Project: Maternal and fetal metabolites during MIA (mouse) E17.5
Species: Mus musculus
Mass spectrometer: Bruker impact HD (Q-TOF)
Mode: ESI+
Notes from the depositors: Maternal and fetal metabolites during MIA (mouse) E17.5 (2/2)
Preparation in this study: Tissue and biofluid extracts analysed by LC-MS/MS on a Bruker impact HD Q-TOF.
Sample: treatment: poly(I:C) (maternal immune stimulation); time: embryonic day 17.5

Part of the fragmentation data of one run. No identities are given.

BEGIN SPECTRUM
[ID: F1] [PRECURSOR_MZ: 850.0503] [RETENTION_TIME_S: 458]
Mass,abundance (%)
140.074,5
184.070,9
224.017,4
248.918,5
276.978,5
454.877,4
483.926,5
484.786,5
636.591,5
673.877,5
675.985,12
679.248,4
693.986,5
725.033,4
805.641,4
807.889,6
808.000,100
809.003,38
809.997,9
810.041,5
846.562,4
850.051,69
END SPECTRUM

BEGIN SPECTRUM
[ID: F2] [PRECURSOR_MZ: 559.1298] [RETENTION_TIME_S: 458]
Mass,abundance (%)
138.980,5
207.039,5
209.030,7
225.043,9
252.968,5
286.995,8
300.028,5
315.975,7
362.044,6
371.095,15
372.099,11
373.100,6
374.111,7
387.894,5
395.984,7
405.019,5
481.127,5
493.188,5
509.540,7
517.153,5
557.383,9
559.135,100
END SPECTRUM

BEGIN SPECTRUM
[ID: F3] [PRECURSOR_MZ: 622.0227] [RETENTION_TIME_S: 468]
Mass,abundance (%)
136.931,9
227.924,11
252.898,9
252.935,10
290.921,10
347.922,8
351.788,9
475.988,11
477.993,13
508.518,9
516.790,9
520.001,11
522.738,10
526.992,9
539.995,14
548.761,9
560.802,11
576.786,13
580.817,9
619.305,10
619.363,25
622.030,100
END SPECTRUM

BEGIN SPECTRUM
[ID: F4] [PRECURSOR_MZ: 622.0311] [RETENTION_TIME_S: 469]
Mass,abundance (%)
170.967,4
194.974,7
226.934,5
233.173,5
248.915,10
270.983,8
287.951,4
292.985,4
307.826,6
393.968,10
455.984,7
530.526,5
540.990,6
549.979,6
557.998,5
563.169,4
563.677,5
565.422,7
600.853,5
619.362,13
620.100,5
622.027,100
END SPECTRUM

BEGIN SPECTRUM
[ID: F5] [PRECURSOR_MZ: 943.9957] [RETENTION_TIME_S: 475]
Mass,abundance (%)
96.887,16
200.010,10
220.956,9
264.989,9
284.805,9
324.252,10
346.812,20
366.744,9
393.031,9
437.777,11
513.100,18
583.768,11
633.761,10
648.283,12
682.714,12
694.048,9
728.562,13
742.195,11
824.624,12
858.507,11
909.279,12
943.997,100
END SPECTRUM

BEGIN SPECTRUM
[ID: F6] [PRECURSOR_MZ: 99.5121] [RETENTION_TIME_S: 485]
Mass,abundance (%)
74.937,14
88.005,82
88.021,23
96.008,21
97.008,100
END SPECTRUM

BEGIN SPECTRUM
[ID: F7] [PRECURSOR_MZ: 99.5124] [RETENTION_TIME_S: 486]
Mass,abundance (%)
78.999,20
88.004,27
97.010,100
END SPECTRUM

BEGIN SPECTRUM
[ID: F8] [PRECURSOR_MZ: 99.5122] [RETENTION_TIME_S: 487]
Mass,abundance (%)
87.005,15
88.003,32
97.010,100
98.010,22
END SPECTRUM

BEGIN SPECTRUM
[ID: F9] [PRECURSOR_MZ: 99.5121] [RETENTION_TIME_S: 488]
Mass,abundance (%)
84.946,10
87.988,17
88.005,11
96.009,10
97.010,100
END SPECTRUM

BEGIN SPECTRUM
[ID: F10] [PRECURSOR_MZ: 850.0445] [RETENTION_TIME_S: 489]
Mass,abundance (%)
87.038,3
184.075,4
200.013,3
245.935,6
246.919,6
248.916,4
259.127,3
359.944,4
523.955,6
543.955,9
563.966,10
583.959,3
655.978,6
675.987,8
688.738,3
748.731,4
752.952,5
776.735,5
808.002,100
809.004,12
810.012,4
850.047,58
END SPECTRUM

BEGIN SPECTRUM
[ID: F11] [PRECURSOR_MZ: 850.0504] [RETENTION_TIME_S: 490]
Mass,abundance (%)
236.944,3
245.938,5
246.919,9
248.918,5
337.947,4
472.944,6
543.969,4
558.234,4
561.402,4
563.963,11
641.245,4
675.993,15
693.980,4
695.999,5
702.976,4
762.847,4
808.001,100
808.950,9
809.012,26
810.014,7
846.998,5
850.051,64
END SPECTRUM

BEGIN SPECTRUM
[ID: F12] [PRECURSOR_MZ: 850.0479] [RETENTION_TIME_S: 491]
Mass,abundance (%)
182.969,5
191.963,3
205.118,4
245.943,5
306.249,3
319.940,11
435.729,3
453.930,3
545.990,4
563.961,3
599.468,4
610.730,4
675.980,5
731.763,4
746.224,4
760.853,3
807.111,4
808.005,100
808.999,22
846.576,6
848.203,4
850.047,23
END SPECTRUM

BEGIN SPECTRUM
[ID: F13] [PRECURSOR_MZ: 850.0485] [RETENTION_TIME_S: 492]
Mass,abundance (%)
216.998,4
254.985,4
313.101,4
411.946,5
437.002,4
471.823,6
483.833,5
501.004,4
523.962,6
543.954,4
583.973,6
655.976,9
666.785,5
675.957,5
677.002,5
807.867,5
808.004,100
808.989,14
810.000,8
846.570,8
846.623,5
850.051,66
END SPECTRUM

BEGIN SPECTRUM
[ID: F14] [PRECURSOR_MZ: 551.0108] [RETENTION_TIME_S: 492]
Mass,abundance (%)
95.009,13
115.960,18
117.959,18
186.949,12
284.866,16
294.847,14
436.820,12
462.690,16
467.841,13
477.490,18
482.016,14
487.913,12
503.999,12
526.493,32
527.995,47
528.497,19
529.714,14
530.861,12
537.001,100
537.996,26
538.458,17
543.701,14
END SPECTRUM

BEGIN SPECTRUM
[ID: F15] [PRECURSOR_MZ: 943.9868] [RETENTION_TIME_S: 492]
Mass,abundance (%)
80.946,9
172.029,12
196.065,10
241.823,12
312.978,12
334.833,9
352.124,10
353.301,9
448.823,12
482.283,8
490.278,8
517.683,9
556.622,8
643.715,7
727.521,11
783.379,10
802.976,9
839.242,9
860.690,9
876.894,11
900.060,13
943.986,100
END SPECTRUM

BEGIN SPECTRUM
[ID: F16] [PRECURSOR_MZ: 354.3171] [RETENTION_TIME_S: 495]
Mass,abundance (%)
95.016,9
96.016,10
111.063,11
111.114,25
116.059,10
117.069,11
133.968,10
159.122,12
222.958,8
238.850,10
302.822,8
306.956,12
307.098,11
313.232,10
313.289,22
315.292,8
329.406,12
331.305,100
332.313,25
349.310,10
352.343,10
354.318,98
END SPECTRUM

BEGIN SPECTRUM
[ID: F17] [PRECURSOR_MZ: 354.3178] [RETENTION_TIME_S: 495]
Mass,abundance (%)
75.021,9
86.061,7
121.068,8
131.091,22
140.900,9
161.970,8
179.931,8
214.895,9
230.125,7
238.049,9
290.946,7
297.748,7
313.292,22
314.297,7
326.908,8
331.269,8
331.301,41
332.297,8
334.004,8
338.344,12
346.194,7
354.320,100
END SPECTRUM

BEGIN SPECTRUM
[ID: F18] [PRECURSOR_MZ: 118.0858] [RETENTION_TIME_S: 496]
Mass,abundance (%)
76.932,4
118.085,100
END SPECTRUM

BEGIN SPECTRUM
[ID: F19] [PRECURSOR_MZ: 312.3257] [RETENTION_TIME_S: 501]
Mass,abundance (%)
88.080,9
95.015,9
163.907,9
194.926,6
211.241,6
236.955,6
237.196,5
243.274,9
250.859,6
263.004,10
270.278,14
271.881,7
285.126,9
292.254,5
308.900,9
312.323,100
END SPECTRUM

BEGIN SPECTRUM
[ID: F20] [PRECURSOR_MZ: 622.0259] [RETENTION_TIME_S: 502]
Mass,abundance (%)
123.014,8
145.998,6
175.135,8
228.974,11
252.926,6
262.898,6
264.265,9
267.940,6
287.878,8
315.156,8
334.932,7
373.960,7
381.306,8
393.957,11
445.023,12
495.717,7
532.004,9
558.023,9
562.635,6
573.356,10
619.355,8
622.028,100
END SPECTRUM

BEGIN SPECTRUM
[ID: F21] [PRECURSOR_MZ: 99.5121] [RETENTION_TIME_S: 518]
Mass,abundance (%)
88.007,52
97.009,100
98.008,18
END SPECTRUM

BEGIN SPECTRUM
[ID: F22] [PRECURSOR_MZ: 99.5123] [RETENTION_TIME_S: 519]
Mass,abundance (%)
74.939,14
88.002,54
97.007,100
98.008,53
END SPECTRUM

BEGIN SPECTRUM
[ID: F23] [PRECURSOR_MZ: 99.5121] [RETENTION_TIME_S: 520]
Mass,abundance (%)
97.008,100
98.008,28
99.513,61
END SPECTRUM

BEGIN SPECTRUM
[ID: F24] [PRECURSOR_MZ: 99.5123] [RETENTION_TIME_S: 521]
Mass,abundance (%)
88.005,20
88.025,10
97.008,100
98.007,11
END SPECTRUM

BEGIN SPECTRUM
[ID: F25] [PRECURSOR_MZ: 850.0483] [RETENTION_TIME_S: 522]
Mass,abundance (%)
90.973,4
208.920,4
232.924,3
245.937,3
247.914,3
299.057,3
347.066,4
451.493,4
451.956,3
501.001,3
523.955,4
563.956,3
655.978,5
675.923,3
675.968,4
676.014,5
807.999,100
808.246,3
808.994,16
809.997,5
832.557,3
850.047,32
END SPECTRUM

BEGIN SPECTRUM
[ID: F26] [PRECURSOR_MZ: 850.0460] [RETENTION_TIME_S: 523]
Mass,abundance (%)
154.999,4
177.003,3
185.072,3
185.890,4
225.908,4
299.924,5
333.175,4
381.871,3
384.789,5
535.679,4
543.956,4
563.973,5
611.848,4
675.977,6
693.978,5
740.491,4
761.133,5
807.848,6
808.003,100
808.999,10
809.992,5
850.047,46
END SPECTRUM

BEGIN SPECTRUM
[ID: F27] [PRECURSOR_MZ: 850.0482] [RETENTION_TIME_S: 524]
Mass,abundance (%)
155.959,3
245.932,6
248.917,6
359.948,3
431.951,4
451.945,3
452.943,4
544.969,4
563.966,3
655.981,3
675.984,14
695.988,4
796.474,3
803.862,4
807.858,5
807.920,4
807.998,100
808.909,3
808.994,19
810.004,3
822.752,3
850.048,33
END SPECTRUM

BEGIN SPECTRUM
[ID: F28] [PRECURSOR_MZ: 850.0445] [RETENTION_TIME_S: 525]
Mass,abundance (%)
206.991,5
220.902,5
245.940,6
313.280,4
366.133,5
367.991,5
431.944,5
451.952,9
636.987,4
675.990,9
739.538,4
742.516,4
789.053,4
807.786,11
808.000,100
809.002,27
810.007,11
813.385,5
846.576,5
846.708,4
847.569,5
850.044,66
END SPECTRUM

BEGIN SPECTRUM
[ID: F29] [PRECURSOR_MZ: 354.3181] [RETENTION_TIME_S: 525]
Mass,abundance (%)
78.008,11
85.099,22
93.035,22
95.019,22
107.959,10
113.069,10
117.049,11
117.069,12
131.091,20
135.086,16
195.216,13
241.024,9
243.205,9
256.080,9
312.330,26
313.291,14
314.293,17
330.909,11
331.300,44
332.289,9
343.205,10
354.318,100
END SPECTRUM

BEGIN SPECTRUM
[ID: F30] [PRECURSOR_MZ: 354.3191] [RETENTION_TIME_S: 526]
Mass,abundance (%)
77.005,19
80.948,7
95.017,6
97.097,6
113.077,6
115.961,7
117.075,15
131.088,21
149.079,6
235.239,6
267.223,6
271.169,6
282.841,6
295.250,6
312.331,6
313.292,16
330.811,6
331.257,8
331.302,100
332.305,17
349.323,6
354.316,51
END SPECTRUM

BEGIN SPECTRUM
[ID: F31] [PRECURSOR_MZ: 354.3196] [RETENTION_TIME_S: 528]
Mass,abundance (%)
76.023,7
77.003,8
99.062,7
111.045,10
113.079,11
117.072,11
131.090,15
153.097,7
195.083,7
221.984,10
235.126,7
288.851,8
292.875,7
313.205,9
313.289,16
331.297,61
332.305,24
333.303,7
333.826,10
350.314,7
351.754,10
354.319,100
END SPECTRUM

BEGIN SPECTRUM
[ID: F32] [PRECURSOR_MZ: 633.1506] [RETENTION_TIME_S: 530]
Mass,abundance (%)
167.056,4
173.128,3
226.032,3
226.056,4
233.170,3
250.149,3
268.976,4
297.083,4
298.087,3
299.058,4
302.054,3
356.073,4
357.065,3
371.110,6
372.102,6
373.093,4
420.009,3
448.115,3
564.305,3
576.825,3
630.446,5
633.150,100
END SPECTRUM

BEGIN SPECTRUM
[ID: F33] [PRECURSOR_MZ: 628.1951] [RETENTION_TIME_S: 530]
Mass,abundance (%)
207.033,16
223.068,43
225.045,42
281.054,11
285.010,22
287.005,13
297.083,16
299.060,50
300.068,14
341.020,13
355.067,79
356.074,25
357.072,13
359.031,16
360.023,10
361.019,14
371.097,100
372.027,11
372.093,32
445.123,24
446.134,11
447.117,17
END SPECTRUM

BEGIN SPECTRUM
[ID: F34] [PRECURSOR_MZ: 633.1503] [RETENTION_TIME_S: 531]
Mass,abundance (%)
223.062,5
225.047,6
226.044,2
227.039,2
285.011,4
286.009,2
301.063,3
302.059,3
350.895,2
355.069,7
357.074,5
357.870,2
358.073,3
361.023,3
371.098,9
372.103,5
373.098,10
374.092,4
447.105,2
630.196,2
630.449,3
633.151,100
END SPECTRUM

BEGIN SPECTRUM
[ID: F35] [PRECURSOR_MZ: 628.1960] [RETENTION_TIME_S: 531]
Mass,abundance (%)
167.055,23
207.030,17
223.062,62
225.041,70
226.045,13
267.000,21
281.050,29
283.039,17
285.007,88
297.079,19
298.083,24
299.061,74
355.070,82
356.069,20
357.061,34
358.068,14
371.101,100
372.105,51
373.075,17
373.102,18
445.122,28
446.125,22
END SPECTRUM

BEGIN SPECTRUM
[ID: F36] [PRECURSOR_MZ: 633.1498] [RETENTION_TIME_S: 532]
Mass,abundance (%)
136.049,2
223.060,5
224.067,3
225.062,6
227.044,4
229.146,2
285.006,4
286.007,3
287.010,4
299.068,3
300.067,4
301.058,5
302.057,3
355.070,4
357.066,9
371.101,6
372.103,13
373.099,14
374.100,5
447.125,5
597.187,2
633.151,100
END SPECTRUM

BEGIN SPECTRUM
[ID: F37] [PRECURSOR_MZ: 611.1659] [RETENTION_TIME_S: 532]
Mass,abundance (%)
87.044,12
184.074,98
223.068,31
225.049,19
285.010,69
286.012,16
287.019,11
299.061,21
300.060,13
355.071,99
356.073,32
357.069,20
359.030,30
371.105,100
372.113,43
373.098,51
374.098,14
445.122,19
579.299,12
608.470,44
608.888,12
609.304,11
END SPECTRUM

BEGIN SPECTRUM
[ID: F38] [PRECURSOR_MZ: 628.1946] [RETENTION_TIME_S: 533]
Mass,abundance (%)
167.056,13
207.030,18
223.062,57
224.060,11
225.043,73
281.050,17
285.011,96
286.009,24
297.083,20
299.035,12
299.061,78
300.063,18
303.021,11
355.065,58
356.071,36
359.026,29
360.033,16
371.100,100
372.101,36
373.092,29
445.134,12
446.116,17
END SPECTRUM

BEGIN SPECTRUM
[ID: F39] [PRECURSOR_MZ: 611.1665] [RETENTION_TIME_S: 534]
Mass,abundance (%)
91.054,22
184.071,94
185.073,18
223.063,45
225.044,44
240.087,16
285.013,83
286.010,33
299.062,45
355.070,90
356.066,26
360.024,31
371.064,20
371.098,100
372.067,17
372.100,23
373.101,45
462.840,17
522.791,16
608.468,65
608.879,22
609.460,45
END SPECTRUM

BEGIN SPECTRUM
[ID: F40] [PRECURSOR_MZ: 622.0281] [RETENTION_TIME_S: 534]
Mass,abundance (%)
87.043,12
117.091,9
146.017,7
160.112,8
166.950,6
225.043,7
266.874,6
283.126,6
299.144,6
311.950,7
371.104,6
374.948,6
393.944,5
407.311,5
514.615,6
528.945,6
540.016,5
558.024,7
618.395,7
619.327,7
619.381,11
622.028,100
END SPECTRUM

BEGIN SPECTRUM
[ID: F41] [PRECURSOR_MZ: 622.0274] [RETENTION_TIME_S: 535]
Mass,abundance (%)
87.048,10
104.104,8
149.967,9
185.123,7
217.981,7
268.986,7
287.953,11
289.946,10
332.994,7
344.774,7
368.836,7
393.973,7
413.978,7
432.756,9
455.974,9
483.017,10
540.000,9
542.197,8
558.009,10
619.367,29
620.372,11
622.026,100
END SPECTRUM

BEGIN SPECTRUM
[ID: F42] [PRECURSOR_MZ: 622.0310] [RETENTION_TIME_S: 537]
Mass,abundance (%)
83.083,5
87.045,17
117.090,6
148.976,5
175.138,6
189.119,5
219.148,5
233.175,4
245.930,6
267.933,5
287.950,6
291.216,5
312.844,7
349.260,6
408.322,5
478.998,5
564.554,5
570.415,4
574.673,6
581.901,4
619.367,18
622.029,100
END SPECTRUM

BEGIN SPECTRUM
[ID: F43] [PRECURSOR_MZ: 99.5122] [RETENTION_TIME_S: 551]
Mass,abundance (%)
88.004,37
89.004,22
92.946,15
97.009,100
END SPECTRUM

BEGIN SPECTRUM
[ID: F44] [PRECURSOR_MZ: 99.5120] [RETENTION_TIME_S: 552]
Mass,abundance (%)
88.003,14
97.010,100
97.108,6
98.005,11
END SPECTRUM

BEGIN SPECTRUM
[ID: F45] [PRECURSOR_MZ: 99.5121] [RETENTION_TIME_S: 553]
Mass,abundance (%)
88.003,56
88.020,24
97.007,100
98.005,34
END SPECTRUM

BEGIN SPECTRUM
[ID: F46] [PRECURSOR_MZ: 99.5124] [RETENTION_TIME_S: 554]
Mass,abundance (%)
79.002,35
85.897,31
88.004,19
89.001,17
97.009,100
END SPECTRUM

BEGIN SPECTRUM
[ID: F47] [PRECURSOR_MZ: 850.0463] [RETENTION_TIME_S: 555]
Mass,abundance (%)
80.946,3
151.163,3
171.013,3
245.940,4
254.974,5
358.932,4
431.942,4
451.951,5
472.911,3
545.940,4
608.612,4
675.987,5
676.975,3
694.982,4
736.882,4
807.875,10
808.001,100
809.009,14
845.219,3
846.666,3
847.701,5
850.052,44
END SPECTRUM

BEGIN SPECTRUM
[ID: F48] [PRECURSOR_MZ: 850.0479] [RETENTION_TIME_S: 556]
Mass,abundance (%)
200.919,3
286.064,3
305.992,5
324.188,3
328.976,4
367.842,4
391.946,4
509.534,3
520.694,3
543.959,10
655.961,4
675.989,7
693.985,6
785.950,3
786.843,3
799.255,4
807.880,3
808.002,100
809.009,18
809.998,9
811.542,4
850.052,47
END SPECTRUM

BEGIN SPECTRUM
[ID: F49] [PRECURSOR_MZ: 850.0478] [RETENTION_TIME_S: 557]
Mass,abundance (%)
83.022,3
247.924,3
254.984,3
319.934,3
326.762,3
356.104,3
411.900,3
431.947,5
451.948,3
538.527,3
563.969,4
564.049,3
655.981,3
675.984,7
693.982,3
741.531,3
807.927,6
808.002,100
809.007,10
810.002,3
848.440,3
850.046,30
END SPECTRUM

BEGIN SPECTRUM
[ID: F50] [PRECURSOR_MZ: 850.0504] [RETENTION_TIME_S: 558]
Mass,abundance (%)
227.934,6
234.962,3
245.938,6
299.914,4
308.281,4
359.942,4
422.957,5
451.977,5
508.741,5
521.529,5
523.954,6
543.960,4
583.971,4
675.983,17
677.966,5
695.991,4
760.769,4
807.998,100
809.000,32
810.496,4
811.009,5
850.048,42
END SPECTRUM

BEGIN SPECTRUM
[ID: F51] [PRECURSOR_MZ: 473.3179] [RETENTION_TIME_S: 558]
Mass,abundance (%)
184.980,8
190.952,11
191.210,9
192.996,8
222.848,9
231.975,10
249.067,45
305.129,72
307.114,10
330.767,11
361.193,55
362.196,16
384.719,9
417.258,27
418.259,32
424.835,9
426.752,8
432.741,16
470.924,8
471.217,8
471.331,66
473.323,100
END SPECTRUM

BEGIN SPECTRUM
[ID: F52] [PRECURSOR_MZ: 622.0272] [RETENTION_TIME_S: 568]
Mass,abundance (%)
184.902,4
204.963,6
205.981,4
351.967,4
396.087,4
411.984,4
413.971,6
415.979,6
443.357,4
456.013,5
475.994,6
540.006,12
552.624,4
555.676,5
556.609,4
580.437,4
582.781,4
584.657,4
619.371,13
619.720,4
620.370,9
622.031,100
END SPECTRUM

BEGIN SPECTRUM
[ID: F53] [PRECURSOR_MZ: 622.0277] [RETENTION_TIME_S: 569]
Mass,abundance (%)
177.112,5
189.137,4
227.013,6
233.179,6
286.805,4
287.950,7
310.010,5
329.983,7
394.987,5
398.737,6
402.750,6
455.986,4
457.986,6
481.331,4
515.975,4
522.977,5
557.371,5
563.668,5
619.344,13
619.387,4
620.367,15
622.030,100
END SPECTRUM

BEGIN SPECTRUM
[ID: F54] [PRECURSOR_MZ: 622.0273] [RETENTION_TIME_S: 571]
Mass,abundance (%)
82.946,7
177.981,8
189.131,7
190.903,10
243.944,8
246.917,12
289.938,8
309.685,7
351.958,7
364.775,7
390.753,8
393.966,12
395.966,7
413.973,13
455.989,11
536.627,7
539.994,9
556.642,7
573.357,11
589.324,11
619.366,26
622.028,100
END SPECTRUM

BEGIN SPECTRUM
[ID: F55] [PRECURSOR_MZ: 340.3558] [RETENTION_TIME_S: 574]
Mass,abundance (%)
80.947,3
88.075,11
216.892,3
229.895,3
263.900,3
265.163,3
281.847,4
284.111,4
297.861,5
321.810,3
333.830,2
338.317,3
340.357,100
END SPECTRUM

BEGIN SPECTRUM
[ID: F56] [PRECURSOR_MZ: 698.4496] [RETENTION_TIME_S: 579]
Mass,abundance (%)
87.044,10
88.045,2
99.077,2
184.071,5
203.132,4
217.132,2
229.139,6
233.177,2
284.830,2
403.274,2
497.302,2
567.720,3
573.272,2
603.423,2
630.559,2
675.439,3
675.980,3
691.214,2
691.474,2
695.964,14
696.475,12
698.452,100
END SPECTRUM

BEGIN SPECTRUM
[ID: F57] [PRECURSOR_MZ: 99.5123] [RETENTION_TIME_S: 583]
Mass,abundance (%)
74.939,16
88.005,31
96.010,12
97.010,100
98.009,22
END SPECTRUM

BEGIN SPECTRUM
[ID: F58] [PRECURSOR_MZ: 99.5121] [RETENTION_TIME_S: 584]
Mass,abundance (%)
78.999,20
88.003,77
97.010,100
END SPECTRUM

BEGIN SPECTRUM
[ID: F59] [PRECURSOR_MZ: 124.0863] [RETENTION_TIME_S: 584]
Mass,abundance (%)
115.961,14
124.087,100
END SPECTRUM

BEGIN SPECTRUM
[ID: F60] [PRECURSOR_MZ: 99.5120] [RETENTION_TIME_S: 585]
Mass,abundance (%)
88.006,40
89.000,18
97.011,100
98.004,34
END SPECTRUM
